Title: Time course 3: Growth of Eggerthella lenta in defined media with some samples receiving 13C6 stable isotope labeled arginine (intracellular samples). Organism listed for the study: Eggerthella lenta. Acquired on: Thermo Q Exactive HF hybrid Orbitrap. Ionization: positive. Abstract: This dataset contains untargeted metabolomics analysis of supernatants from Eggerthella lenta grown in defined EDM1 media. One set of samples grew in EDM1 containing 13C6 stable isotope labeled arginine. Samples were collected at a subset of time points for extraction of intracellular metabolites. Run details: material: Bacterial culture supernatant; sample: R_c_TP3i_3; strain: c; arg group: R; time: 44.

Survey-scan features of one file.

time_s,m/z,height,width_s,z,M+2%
162,106.0500,4.4e4,30,-,-
163,144.9889,1.0e5,12,-,-
163,214.1263,6.2e4,7,-,-
163,218.0912,4.8e4,13,-,-
163,538.7597,4.7e4,4,-,-
163,194.9804,4.5e4,2,-,-
163,440.8352,4.4e4,5,-,-
163,194.1590,4.2e4,4,-,-
163,436.8395,3.9e4,5,-,-
163,200.2372,1.9e5,8,-,-
163,274.2743,1.2e5,13,-,-
163,157.1701,7.6e4,11,-,-
163,99.9692,4.8e4,6,-,-
164,97.9652,4.2e4,4,-,-
164,152.1435,4.1e4,9,-,-
165,357.3478,3.3e5,5,1,-
165,184.9894,1.3e5,6,-,-
165,277.8604,5.9e4,73,-,-
165,146.0966,5.4e4,10,-,-
165,227.2196,4.2e4,9,-,-
165,117.1387,4.1e4,18,-,-
166,182.1905,2.2e5,7,-,-
166,176.0740,1.9e5,16,-,-
166,214.0600,5.7e4,4,-,-
166,109.1014,5.0e4,11,-,-
166,288.2706,4.9e4,3,-,-
166,84.0445,4.8e4,42,-,-
166,193.1696,4.1e4,21,-,-
167,144.9883,9.7e4,8,-,-
167,144.9757,8.7e4,44,-,-
167,309.8955,4.2e4,10,-,-
168,197.1682,1.1e5,13,-,-
168,196.1184,6.8e4,21,-,-
168,219.0482,5.7e4,55,-,-
168,432.8232,4.3e4,15,-,-
168,212.1649,3.9e4,8,-,-
168,214.9775,1.1e5,4,-,-
168,302.2692,5.8e4,13,-,-
169,214.0672,2.3e5,12,-,-
169,214.1157,1.4e5,11,-,-
169,214.0601,1.0e5,12,-,-
169,233.1219,6.1e4,24,-,-
169,198.1769,2.9e5,20,-,-
169,142.0040,1.7e5,26,-,-
169,96.9611,1.4e5,35,-,-
169,196.1836,7.8e4,4,-,-
169,140.9668,6.4e4,13,-,-
169,214.2044,6.3e4,41,-,-
169,201.9763,5.4e4,31,-,-
169,228.2322,5.3e4,12,-,-
169,99.9691,5.0e4,4,-,-
169,206.0669,4.6e4,10,-,-
169,176.1438,4.5e4,72,-,-
169,181.1702,4.3e4,5,-,-
169,176.9599,3.9e4,16,-,-
169,100.0394,3.9e4,18,-,-
170,115.9642,1.0e5,14,-,-
170,217.0980,8.4e4,44,-,-
170,179.0643,3.9e4,19,-,-
170,146.1178,1.1e5,5,-,-
170,230.2478,5.9e4,12,-,-
170,152.1072,4.7e4,5,-,-
170,159.0267,4.0e4,10,-,-
171,184.9894,1.1e5,13,-,-
171,141.9288,5.7e4,6,-,-
171,141.9908,5.0e4,4,-,-
171,234.1152,4.9e4,20,-,-
171,214.1343,4.9e4,7,-,-
172,215.1051,8.9e4,6,-,-
172,304.9024,4.9e4,11,-,-
172,146.0966,4.8e4,50,-,-
173,136.1123,9.2e4,6,-,-
173,99.0134,4.8e4,9,-,-
174,99.9693,5.4e4,2,-,-
174,462.1469,5.0e4,24,-,-
174,432.2384,4.6e4,33,-,-
175,158.0242,1.0e5,15,-,-
175,110.5219,5.3e4,12,-,-
176,214.9777,7.4e4,7,-,-
176,213.2073,6.5e4,7,-,-
176,180.1382,4.6e4,7,-,-
176,357.8236,4.2e4,5,-,-
176,88.0216,4.0e4,19,-,-
176,218.2120,1.3e5,15,-,-
176,197.1682,1.0e5,13,-,-
176,141.9892,6.4e4,12,-,-
176,156.1385,5.7e4,24,-,-
176,258.8860,5.7e4,48,-,-
176,355.8767,4.4e4,17,-,-
177,239.1494,5.3e4,26,-,-
177,228.0083,4.5e4,11,-,-
177,363.7898,4.3e4,7,-,-
177,99.0137,5.7e4,8,-,-
177,320.8842,4.0e4,28,-,-
178,198.1768,2.6e5,3,-,-
178,226.2168,2.2e5,341,-,-
178,213.2126,1.4e5,6,-,-
178,215.1044,9.1e4,5,-,-
178,198.1958,9.0e4,6,-,-
178,196.1530,8.1e4,16,-,-
178,237.2322,5.6e4,8,-,-
178,182.9697,5.5e4,6,-,-
178,394.3528,5.3e4,23,-,-
178,219.0482,5.3e4,13,-,-
178,194.1588,4.9e4,6,-,-
178,103.1312,4.9e4,18,-,-
178,146.0272,4.6e4,11,-,-
178,214.1802,4.6e4,5,-,-
179,131.9620,1.5e5,59,-,-
179,214.1191,1.2e5,13,-,-
179,198.1957,1.1e5,12,-,-
179,196.1213,6.5e4,6,-,-
179,90.5070,6.1e4,4,-,-
179,174.1128,5.1e4,12,-,-
179,182.9414,5.1e4,5,-,-
179,117.9597,4.6e4,13,-,-
179,407.8240,4.3e4,31,-,-
179,388.3062,4.0e4,7,-,-
179,233.1219,5.5e4,7,-,-
180,200.0745,5.5e4,23,-,-
181,98.5124,6.8e5,4,-,-
181,226.0129,6.0e4,5,-,-
182,77.0389,5.2e5,4,-,-
182,214.0570,6.2e4,13,-,-
182,198.1768,3.0e5,6,-,-
182,182.9775,1.5e5,11,-,-
182,146.1177,6.8e4,7,-,-
182,196.1494,5.9e4,23,-,-
182,99.9691,4.0e4,5,-,-
183,187.9813,4.0e4,8,-,-
184,233.1217,5.2e4,6,-,-
184,72.9372,6.2e5,20,-,-
184,214.0331,2.9e5,7,-,-
184,141.9694,7.1e4,8,-,-
184,141.9272,6.0e4,28,-,-
184,183.0016,5.6e4,12,-,-
184,214.2105,4.2e4,10,-,-
185,142.0039,1.7e5,8,-,-
185,300.1991,1.6e5,6,-,-
185,215.1047,1.1e5,6,-,-
185,184.9894,9.6e4,13,-,-
185,214.1226,9.1e4,5,-,-
185,231.1301,6.1e4,8,-,-
185,182.9398,4.8e4,10,-,-
186,214.0671,2.3e5,9,-,-
186,599.3904,4.7e4,5,-,-
186,126.1279,4.3e4,26,-,-
186,99.0137,6.9e4,8,-,-
186,464.7232,5.1e4,34,-,-
186,434.8213,4.7e4,3,-,-
186,213.8682,3.9e4,5,-,-
187,141.9526,1.8e5,11,-,-
187,213.2077,1.1e5,6,-,-
187,214.9772,1.1e5,3,-,-
187,182.9729,7.3e4,13,-,-
187,214.3110,4.8e4,6,-,-
187,154.1227,4.1e4,44,-,-
187,300.7009,4.0e4,5,-,-
187,118.1227,2.2e5,8,-,-
187,198.1960,8.2e4,6,-,-
187,182.9977,6.6e4,20,-,-
187,272.1857,5.8e4,6,-,-
187,214.1323,5.7e4,8,-,-
187,182.9684,4.7e4,19,-,-
188,214.1119,1.7e5,5,-,-
188,115.9642,9.1e4,16,-,-
188,200.0743,4.0e4,8,-,-
189,437.7965,3.9e4,14,-,-
190,192.1601,1.2e5,6,-,-
190,302.2692,6.2e4,7,-,-
190,183.0300,5.7e4,6,-,-
190,140.9667,5.1e4,9,-,-
190,233.1217,4.4e4,5,-,-
190,343.2122,4.4e4,35,-,-
190,313.9291,4.0e4,8,-,-
191,176.0740,1.7e5,14,-,-
191,240.2328,7.9e4,5,-,-
191,194.1181,5.8e4,19,-,-
191,336.3114,4.2e4,28,-,-
191,215.1050,9.2e4,7,-,-
191,536.1655,4.3e4,7,-,-
192,196.1615,2.6e5,16,-,-
192,144.9888,7.2e4,19,-,-
192,145.0973,5.0e4,77,-,-
193,214.1159,1.4e5,24,-,-
193,214.1189,9.3e4,7,-,-
193,213.2078,5.8e4,4,-,-
193,187.1441,2.4e5,6,-,-
193,141.9527,2.0e5,16,-,-
193,182.9760,1.7e5,16,-,-
193,214.1295,6.0e4,4,-,-
194,198.1768,2.7e5,2,-,-
194,99.0137,6.1e4,7,-,-
194,182.9401,5.4e4,12,-,-
194,404.8165,5.4e4,18,-,-
194,74.0940,5.1e4,2,-,-
194,248.8632,5.0e4,4,-,-
194,244.8669,5.0e4,33,-,-
194,99.9693,4.6e4,9,-,-
194,438.3792,4.6e4,61,-,-
194,494.8120,4.2e4,6,-,-
194,160.1334,5.8e5,8,-,-
194,197.1681,1.3e5,12,-,-
194,196.1176,6.3e4,14,-,-
194,230.2476,4.9e4,37,-,-
194,97.9651,4.2e4,14,-,-
195,214.1504,2.1e5,4,-,-
195,214.1224,6.5e4,5,-,-
196,183.9853,1.1e5,2,-,-
196,363.7898,4.1e4,14,-,-
196,214.1090,3.2e5,13,-,-
196,214.1467,2.8e5,16,-,-
196,198.1768,2.5e5,3,-,-
196,208.1543,8.1e4,19,-,-
196,161.1367,5.7e4,9,-,-
196,435.8200,5.5e4,15,-,-
196,193.1056,4.7e4,14,-,-
196,176.9598,4.1e4,17,-,-
197,214.1804,4.3e4,8,-,-
197,135.1018,4.3e4,23,-,-
198,140.9667,5.7e4,3,-,-
198,197.9800,4.3e4,15,-,-
198,181.1700,3.9e4,34,-,-
198,220.1182,2.4e5,6,-,-
198,198.1955,7.3e4,5,-,-
198,214.1367,5.9e4,6,-,-
198,223.0543,5.8e4,29,-,-
198,145.1054,5.0e4,8,-,-
198,239.1495,4.9e4,12,-,-
198,84.0445,4.5e4,43,-,-
198,141.1025,4.5e4,7,-,-
199,141.9526,1.8e5,22,-,-
199,115.9642,8.5e4,14,-,-
199,182.9730,6.7e4,8,-,-
199,214.1265,5.8e4,13,-,-
199,136.0218,5.8e4,22,-,-
199,77.9988,4.7e4,18,-,-
199,118.0676,4.6e4,5,-,-
199,214.2106,4.4e4,9,-,-
199,462.1471,4.1e4,18,-,-
199,195.3995,3.9e4,6,-,-
200,72.9372,5.9e5,18,-,-
200,197.1683,1.2e5,26,-,-
200,394.3529,4.9e4,7,-,-
200,213.9742,4.7e4,30,-,-
201,214.0314,2.6e5,13,1,-
201,196.1895,5.7e4,6,-,-
201,245.1142,4.2e4,13,-,-
202,214.0706,2.7e5,4,-,-
202,214.1123,2.3e5,15,-,-
202,198.1961,7.5e4,5,-,-
202,237.0061,2.5e5,6,-,-
202,359.2366,1.1e5,20,-,-
202,214.1317,6.3e4,5,-,-
202,142.1592,6.0e4,21,-,-
202,140.9668,5.0e4,8,-,-
202,159.0267,4.9e4,46,-,-
202,99.0136,4.8e4,9,-,-
203,170.0814,2.4e5,25,-,-
203,96.9610,1.1e5,3,-,-
203,377.9573,5.3e4,6,-,-
203,231.1029,4.8e4,5,-,-
204,214.1496,2.4e5,16,-,-
206,139.0504,2.5e5,7,-,-
206,198.1955,6.9e4,3,-,-
207,196.1613,2.5e5,9,-,-
207,200.1642,1.1e5,20,-,-
207,183.9844,1.1e5,10,-,-
207,237.2324,5.1e4,30,-,-
207,170.9612,4.1e4,8,-,-
207,96.9611,9.0e4,4,-,-
208,214.0503,6.0e4,6,-,-
208,313.1435,5.3e4,18,-,-
208,318.2277,8.0e4,10,-,-
208,99.0137,5.7e4,6,-,-
208,599.3907,5.6e4,5,-,-
208,165.1138,4.6e4,14,-,-
209,72.0809,6.8e5,5,-,-
209,300.1991,2.7e5,6,2,-
209,198.1768,2.4e5,5,-,-
209,214.1447,2.1e5,3,-,-
209,144.9881,7.8e4,22,-,-
210,96.9610,8.9e4,2,-,-
210,198.1951,7.8e4,8,-,-
210,231.1301,5.5e4,4,-,-
210,140.1435,6.3e4,11,-,-
211,196.1543,1.0e5,15,-,-
211,99.0137,6.1e4,5,-,-
211,154.1227,4.2e4,14,-,-
211,200.0744,4.1e4,25,-,-
211,211.1995,4.0e4,11,-,-
211,214.1293,5.5e4,8,-,-
211,140.9666,4.4e4,7,-,-
212,214.1435,1.6e5,3,-,-
212,96.9609,9.1e4,3,-,-
212,214.0602,8.9e4,10,-,-
212,214.1227,8.3e4,8,-,-
212,366.7980,4.1e4,12,-,-
213,77.0390,5.9e5,25,-,-
213,214.1088,3.7e5,2,-,-
213,214.0334,2.8e5,4,-,-
213,215.1051,1.0e5,11,-,-
213,198.1959,9.8e4,8,-,-
213,196.1543,9.7e4,7,-,-
213,196.1865,8.8e4,6,-,-
213,144.9889,8.0e4,19,-,-
213,196.1187,7.1e4,7,-,-
213,183.0005,5.5e4,6,-,-
213,233.1216,5.2e4,5,-,-
213,182.9399,5.2e4,20,-,-
214,214.0568,7.5e4,7,-,-
214,184.1336,5.2e4,26,-,-
214,214.1121,1.8e5,7,-,-
214,182.9762,1.6e5,38,-,-
214,183.9846,1.1e5,2,-,-
214,197.1680,9.5e4,13,-,-
214,217.0980,6.3e4,76,-,-
214,182.9977,6.0e4,14,-,-
215,166.0978,1.4e5,206,-,-
215,214.0535,7.7e4,14,-,-
215,141.9898,5.6e4,18,-,-
215,140.9667,5.6e4,7,-,-
215,231.1029,4.9e4,5,-,-
215,152.1070,4.2e4,15,-,-
215,150.0551,4.0e4,6,-,-
216,182.9777,1.6e5,14,-,-
216,99.0137,8.1e4,6,-,-
216,482.4056,4.0e4,26,-,-
217,156.1385,4.4e5,16,1,-
217,214.0302,2.7e5,4,-,-
217,214.2053,4.4e4,20,-,-
217,302.9159,4.3e4,5,-,-
217,437.7967,4.2e4,10,-,-
217,179.0643,4.0e4,111,-,-
218,141.9478,6.2e4,12,-,-
218,407.8231,3.9e4,31,-,-
218,228.2324,5.1e4,42,-,-
219,141.9534,1.7e5,3,-,-
219,214.1156,1.4e5,14,-,-
219,214.0600,1.1e5,8,-,-
219,214.1225,5.4e4,11,-,-
220,253.1915,1.5e5,9,-,-
220,196.1208,7.6e4,14,-,-
220,316.2120,7.7e4,6,-,-
221,215.1050,1.0e5,3,-,-
221,214.0500,4.5e4,2,-,-
221,221.9934,4.2e4,9,-,-
221,99.0135,4.4e4,4,-,-
222,158.0348,4.2e4,4,-,-
223,77.0390,6.2e5,21,-,-
223,214.1190,7.1e4,9,-,-
224,141.9526,1.5e5,18,-,-
224,196.1559,1.2e5,12,-,-
224,198.1956,9.3e4,6,-,-
224,141.9694,7.2e4,7,-,-
224,182.9988,6.3e4,7,-,-
224,231.1301,6.1e4,4,-,-
224,140.9667,5.1e4,6,-,-
224,209.9459,4.7e4,8,-,-
224,227.2196,4.5e4,20,-,-
224,196.1615,2.5e5,23,-,-
224,141.9527,1.7e5,13,-,-
224,182.9768,1.5e5,16,-,-
224,141.9290,5.7e4,7,-,-
225,214.0619,9.6e4,8,-,-
225,196.1868,8.3e4,17,-,-
225,115.9642,7.9e4,29,-,-
225,78.0423,5.8e4,22,-,-
225,99.9692,4.0e4,7,-,-
226,359.9101,1.1e5,8,-,-
226,459.8351,5.6e4,9,-,-
226,206.0668,3.9e4,22,-,-
226,213.9802,2.5e5,7,-,-
227,255.0061,9.2e4,7,-,-
228,214.9732,1.2e5,6,-,-
228,87.0042,5.5e4,11,-,-
228,184.5399,5.2e4,9,-,-
228,214.1471,3.2e5,26,1,-
228,158.0242,9.1e4,10,-,-
228,184.9894,7.7e4,26,-,-
228,338.3420,6.7e4,52,-,-
228,196.1500,5.0e4,7,-,-
228,178.0354,4.5e4,6,-,-
228,184.1337,4.2e4,20,-,-
229,219.0482,4.0e4,5,-,-
232,214.1091,2.9e5,7,-,-
232,243.2075,1.6e5,10,-,-
232,214.1300,7.5e4,13,-,-
232,198.1742,4.4e4,2,-,-
232,183.0012,4.4e4,9,-,-
232,246.2428,4.4e4,17,-,-
233,214.0302,2.6e5,10,1,-
233,96.9610,1.0e5,7,-,-
233,144.9757,5.1e4,6,-,-
233,193.1056,4.1e4,22,-,-
233,124.0395,1.0e5,9,-,-
233,182.9393,4.7e4,23,-,-
234,198.1769,2.9e5,22,-,-
234,196.1836,9.5e4,67,-,-
234,182.9978,7.1e4,13,-,-
